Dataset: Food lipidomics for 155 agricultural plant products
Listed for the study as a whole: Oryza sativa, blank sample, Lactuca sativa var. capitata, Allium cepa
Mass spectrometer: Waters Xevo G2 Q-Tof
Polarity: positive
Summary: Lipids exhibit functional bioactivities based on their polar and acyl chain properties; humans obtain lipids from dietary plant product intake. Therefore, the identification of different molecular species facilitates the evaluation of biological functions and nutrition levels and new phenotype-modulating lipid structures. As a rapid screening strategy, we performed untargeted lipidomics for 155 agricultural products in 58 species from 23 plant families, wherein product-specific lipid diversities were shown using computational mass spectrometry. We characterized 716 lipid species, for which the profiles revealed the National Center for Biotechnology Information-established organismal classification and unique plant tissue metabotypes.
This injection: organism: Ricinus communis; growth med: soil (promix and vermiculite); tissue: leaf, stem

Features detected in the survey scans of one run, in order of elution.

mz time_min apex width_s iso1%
603.4205 1.87 2.8e2 2 -
505.3091 1.87 2.8e2 1 -
424.3652 1.87 3.0e2 2 -
169.1372 1.88 4.2e2 2 -
320.2039 1.88 3.0e2 3 -
619.4310 1.88 1.2e3 4 31
615.4085 1.88 8.6e2 3 59
144.9838 1.88 3.8e2 3 -
279.1614 1.89 3.2e2 2 -
171.1472 1.89 7.3e2 2 -
301.2162 1.89 5.2e2 2 -
633.4278 1.89 7.4e2 2 43
600.4232 1.90 5.9e2 3 -
188.9600 1.90 5.9e2 2 -
363.3091 1.90 5.7e2 1 -
149.0228 1.90 4.9e2 4 -
1018.5932 1.90 4.8e2 2 -
391.2799 1.90 4.0e2 2 -
615.3969 1.91 7.8e2 2 -
600.4145 1.91 5.7e2 2 -
523.3525 1.91 4.5e2 2 -
165.0653 1.91 9.5e2 7 -
629.4613 1.92 3.4e2 2 -
354.2664 1.92 7.8e2 1 -
633.4123 1.92 6.5e2 5 -
283.2624 1.92 4.3e2 2 -
603.4429 1.92 3.8e2 3 -
454.2929 1.92 1.2e3 4 -
301.2202 1.93 5.2e2 3 -
185.1520 1.93 3.7e2 1 -
279.2282 1.93 3.1e2 1 -
261.2186 1.94 1.1e3 2 -
497.3512 1.94 8.1e2 3 -
107.0706 1.94 3.8e2 2 -
111.1145 1.94 2.9e2 2 -
147.9316 1.94 1.2e3 8 -
197.0015 1.94 4.1e2 6 -
584.4179 1.94 3.6e2 4 -
602.4235 1.95 6.1e2 4 -
522.3451 1.95 5.5e2 3 -
255.2277 1.95 3.3e2 6 -
712.4761 1.95 2.9e2 3 -
335.2533 1.95 7.0e2 4 -
251.1769 1.95 4.1e2 1 -
181.1196 1.95 3.4e2 3 -
1035.8199 1.96 1.7e3 3 86
455.2941 1.96 6.3e2 2 -
616.4235 1.96 3.7e2 2 -
1037.0854 1.96 3.5e2 3 -
1036.0758 1.96 1.4e3 3 75
149.9317 1.96 1.0e3 3 -
354.2723 1.97 9.2e2 6 -
600.4122 1.97 8.5e2 2 -
1035.5729 1.97 6.4e2 3 -
904.5254 1.97 6.0e2 4 -
602.3549 1.97 5.2e2 2 -
585.4208 1.97 3.0e2 3 -
403.2266 1.97 3.0e2 2 -
335.2607 1.97 1.0e3 4 -
646.4665 1.97 4.5e2 3 -
581.4042 1.97 4.1e2 3 -
676.4535 1.98 6.1e2 2 36
615.3881 1.98 3.0e2 3 -
1025.3285 1.98 3.0e2 4 -
375.2474 1.98 1.7e3 2 -
1036.8249 1.98 5.6e2 2 -
1025.5636 1.98 3.9e2 3 -
384.3094 1.99 1.7e3 3 21
297.2047 1.99 6.8e2 3 -
634.4167 1.99 3.9e2 2 -
459.1617 1.99 2.8e2 2 -
392.2712 1.99 8.6e2 4 -
243.2087 1.99 5.7e2 4 -
261.2210 2.00 1.5e3 4 -
165.0666 2.00 1.1e3 2 -
599.4087 2.00 8.6e2 3 -
188.9573 2.00 8.4e2 10 -
617.4154 2.00 6.6e2 5 -
522.3565 2.00 6.0e2 5 -
616.3960 2.00 5.3e2 4 -
275.2571 2.00 5.0e2 3 -
583.4288 2.00 4.8e2 2 -
354.2581 2.00 4.6e2 2 -
118.0816 2.00 3.8e2 2 -
169.1341 2.00 3.6e2 2 -
615.3988 2.00 3.6e2 3 -
199.1695 2.00 3.4e2 3 -
1036.3106 2.00 4.2e2 2 -
629.4650 2.00 3.3e2 3 -
581.3881 2.01 4.6e2 6 -
129.1034 2.01 3.5e2 5 -
128.1073 2.01 2.8e2 1 -
702.4624 2.02 1.1e3 3 51
197.0041 2.02 4.1e2 4 -
183.1013 2.02 7.1e2 4 -
646.4527 2.02 4.7e2 3 -
585.4324 2.02 4.6e2 3 -
617.4335 2.02 4.3e2 3 -
660.4303 2.02 3.8e2 5 -
584.4256 2.03 6.9e2 3 -
692.4543 2.03 4.9e2 4 -
616.4066 2.03 3.6e2 3 -
300.2838 2.03 3.4e2 2 -
165.0679 2.05 1.1e3 12 -
253.1874 2.05 3.1e2 5 -
182.9830 2.05 3.0e2 4 -
251.1896 2.06 4.3e2 2 -
199.1740 2.06 3.5e2 3 -
582.3947 2.06 3.1e2 2 -
449.2872 2.06 2.9e2 2 -
718.4570 2.06 1.3e3 2 -
691.4005 2.06 8.4e2 1 24
686.4434 2.06 8.1e2 4 -
181.1283 2.06 3.2e2 2 -
315.2550 2.06 3.1e2 3 -
744.4658 2.07 4.6e2 4 -
671.2805 2.07 4.0e2 2 51
585.4224 2.07 2.9e2 3 -
583.4129 2.08 1.4e3 11 -
149.9366 2.08 9.8e2 2 -
719.4611 2.08 9.5e2 2 -
611.2096 2.08 6.3e2 2 -
603.4286 2.08 4.3e2 4 -
889.5379 2.08 3.7e2 3 -
616.3957 2.08 3.9e2 2 -
311.2611 2.08 3.6e2 3 -
687.4625 2.09 3.1e2 2 -
207.1587 2.09 2.8e2 4 -
259.2098 2.09 8.0e2 2 -
285.2272 2.09 5.9e2 6 -
633.4039 2.09 3.4e2 4 -
219.1762 2.10 4.8e2 3 -
336.3262 2.10 1.1e3 2 26
188.9622 2.10 7.4e2 2 -
647.4749 2.10 5.2e2 3 -
584.4124 2.11 4.2e2 4 -
599.4175 2.11 5.1e2 4 -
169.1346 2.11 3.3e2 2 -
199.1677 2.11 3.1e2 3 -
676.4199 2.12 6.1e2 3 -
312.3618 2.12 3.9e2 2 -
170.1295 2.12 7.3e2 9 -
300.2916 2.12 3.5e2 5 -
256.2613 2.12 3.2e2 2 -
147.9331 2.13 1.3e3 20 -
188.9591 2.13 8.5e2 10 -
629.4587 2.13 2.9e2 1 -
771.4948 2.14 5.5e2 5 62
602.4277 2.14 1.4e3 12 -
840.5485 2.14 1.2e3 5 -
171.1487 2.14 7.5e2 14 -
629.2591 2.14 6.7e2 5 -
179.0722 2.14 6.5e2 3 -
276.2454 2.14 4.4e2 4 -
181.1219 2.14 4.0e2 5 -
393.2743 2.14 3.2e2 3 -
1380.4330 2.16 1.5e3 4 296
788.5039 2.16 1.2e3 5 38
771.5077 2.16 8.1e2 5 -
1037.5852 2.16 6.7e2 5 -
615.4190 2.16 5.8e2 5 -
829.4889 2.16 5.1e2 4 -
838.5243 2.16 5.0e2 6 -
841.5393 2.16 4.3e2 7 -
293.2462 2.16 4.0e2 5 -
861.4951 2.16 3.1e2 4 -
625.4442 2.16 3.0e2 6 -
822.5198 2.16 2.9e2 4 -
633.4047 2.17 9.1e2 9 -
588.3577 2.17 7.7e2 3 -
147.9367 2.17 7.1e2 5 -
352.3227 2.17 7.0e2 8 28
567.3132 2.17 6.1e2 4 -
1039.3187 2.17 4.7e2 4 -
149.0253 2.17 4.2e2 11 -
582.3963 2.17 3.0e2 6 -
866.5580 2.17 2.8e2 4 -
633.4118 2.19 1.2e3 13 -
856.5341 2.19 1.1e3 6 -
384.3235 2.19 1.1e3 4 -
1039.5886 2.19 7.4e2 5 -
634.4262 2.19 5.3e2 6 -
427.3451 2.19 4.2e2 5 -
583.4344 2.19 3.9e2 4 -
165.0696 2.20 1.1e3 14 -
184.0774 2.20 9.7e2 5 -
624.4358 2.20 6.2e2 5 -
495.3076 2.20 3.8e2 4 -
171.1524 2.21 7.1e2 11 -
616.4094 2.21 3.9e2 5 -
545.3867 2.22 1.5e3 4 -
749.4306 2.22 4.0e2 3 -
583.4189 2.23 8.2e2 5 -
725.4382 2.23 7.8e2 3 -
756.4781 2.23 5.2e2 4 -
129.1052 2.23 3.3e2 14 -
872.5304 2.23 3.0e2 5 -
319.2643 2.23 1.9e3 7 -
401.2680 2.23 1.6e3 5 -
361.2738 2.23 1.5e3 6 -
